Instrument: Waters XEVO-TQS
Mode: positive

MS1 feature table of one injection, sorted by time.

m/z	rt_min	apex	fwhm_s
143.447	7.87	3.1e6	8
74.322	7.87	3.1e6	10
101.780	7.87	2.9e6	14
199.132	7.89	3.3e6	13
149.848	7.89	3.3e6	10
102.036	7.89	3.1e6	12
282.723	7.89	2.9e6	6
133.719	7.90	3.3e6	15
140.375	7.90	3.1e6	6
128.022	7.92	3.7e6	23
129.942	7.92	3.4e6	8
134.167	7.92	3.2e6	13
99.732	7.92	3.1e6	15
199.388	7.92	3.0e6	25
115.861	7.94	3.9e6	7
193.307	7.94	3.2e6	4
193.948	7.94	2.9e6	7
96.404	7.94	2.7e6	13
144.984	7.95	3.8e6	12
127.638	7.95	3.7e6	11
184.283	7.95	3.5e6	13
143.703	7.95	2.8e6	7
199.004	7.97	3.9e6	11
143.832	7.97	3.6e6	8
226.974	7.97	2.6e6	7
150.104	8.00	3.7e6	27
101.908	8.00	3.5e6	8
143.960	8.00	3.2e6	5
130.070	8.00	3.2e6	18
144.088	8.00	2.6e6	7
178.074	8.00	2.3e6	6
200.220	8.02	3.7e6	15
140.823	8.02	3.5e6	5
116.053	8.04	3.4e6	20
97.556	8.05	3.4e6	23
176.410	8.05	3.4e6	11
170.842	8.05	3.1e6	8
102.100	8.07	3.6e6	15
87.955	8.07	3.3e6	7
130.006	8.07	3.3e6	24
